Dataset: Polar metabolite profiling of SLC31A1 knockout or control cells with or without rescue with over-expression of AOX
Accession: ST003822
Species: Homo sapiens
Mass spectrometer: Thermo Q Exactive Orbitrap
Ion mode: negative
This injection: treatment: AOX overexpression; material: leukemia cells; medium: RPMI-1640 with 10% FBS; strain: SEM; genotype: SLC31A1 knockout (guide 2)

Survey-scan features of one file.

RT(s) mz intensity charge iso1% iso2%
434 401.057 2.1e5 - - -
434 530.120 2.1e5 - - -
434 225.041 1.8e5 - - -
434 469.084 1.6e5 - - -
434 261.043 1.0e5 - - -
434 168.013 9.2e4 - - -
434 151.994 9.0e4 - - -
434 398.059 8.8e4 - - -
434 167.035 7.5e4 - - -
435 253.002 2.4e5 - - -
436 218.035 1.6e6 - - -
436 190.094 1.4e6 - - -
436 180.067 1.3e6 1 9 -
436 127.004 1.2e6 - - -
436 531.116 7.5e5 1 21 -
436 304.037 5.6e5 - - -
436 170.994 5.0e5 - - -
436 374.078 4.9e5 - - -
436 345.083 3.7e5 1 16 -
436 193.036 3.5e5 - - -
436 234.034 2.1e5 - - -
436 283.264 2.1e5 - - -
436 425.058 2.1e5 - - -
436 176.028 1.6e5 - - -
436 154.003 1.6e5 - - -
436 458.903 1.6e5 - - -
436 197.996 1.5e5 - - -
436 471.100 1.5e5 - - -
436 407.063 1.5e5 - - -
436 199.170 1.2e5 - - -
436 260.054 1.2e5 - - -
436 171.103 1.1e5 - - -
436 131.016 9.7e4 - - -
436 254.078 9.7e4 - - -
436 112.012 9.3e4 - - -
436 129.092 9.2e4 - - -
436 225.004 9.0e4 - - -
436 136.994 8.4e4 - - -
436 112.040 8.2e4 - - -
436 322.047 8.2e4 - - -
437 229.987 1.3e6 - - -
437 350.976 8.4e5 1 17 -
437 260.993 6.6e5 - - -
437 586.993 5.9e5 1 28 13
437 276.988 5.6e5 1 28 -
437 426.938 4.4e5 - - -
437 303.975 4.2e5 - - -
437 275.980 4.1e5 - - -
437 273.977 3.8e5 - - -
437 362.994 3.4e5 - - -
437 261.980 2.5e5 - - -
437 398.959 2.1e5 - - -
437 406.044 2.1e5 - - -
437 228.013 1.3e5 - - -
437 426.081 8.1e4 - - -
437 206.031 1.4e6 1 8 -
437 164.989 4.1e5 - - -
437 301.069 2.9e5 - - -
437 157.123 2.8e5 - - -
437 150.067 2.5e5 - - -
437 127.040 1.6e5 - - -
437 137.024 1.5e5 - - -
437 475.091 1.4e5 - - -
437 365.073 1.3e5 - - -
437 216.015 1.1e5 - - -
437 263.058 9.8e4 - - -
437 256.023 7.6e4 - - -
437 495.100 7.5e4 - - -
439 149.046 7.4e5 - - -
439 182.094 5.6e5 - - -
439 121.041 1.8e5 - - -
439 129.056 8.4e4 - - -
439 347.026 7.8e4 - - -
440 330.047 5.3e5 - - -
440 476.086 3.7e5 - - -
440 105.016 2.1e5 - - -
440 105.023 1.7e5 - - -
440 219.176 1.6e5 - - -
440 449.057 1.4e5 - - -
440 131.017 1.2e5 - - -
440 115.040 1.1e5 - - -
440 784.155 1.0e5 - - -
440 503.086 1.0e5 - - -
440 478.089 8.9e4 - - -
440 394.992 7.7e4 - - -
441 393.068 1.4e5 - - -
442 259.046 6.3e5 - - -
442 479.085 3.8e5 1 16 -
442 183.000 2.8e5 - - -
442 361.078 2.4e5 - - -
442 166.054 1.8e5 - - -
442 148.033 1.6e5 - - -
442 115.076 1.4e5 - - -
442 155.035 1.3e5 - - -
442 156.001 9.6e4 - - -
442 168.012 9.5e4 - - -
442 367.989 9.4e4 - - -
442 219.015 9.1e4 - - -
442 156.996 7.5e4 - - -
443 419.064 9.2e4 - - -
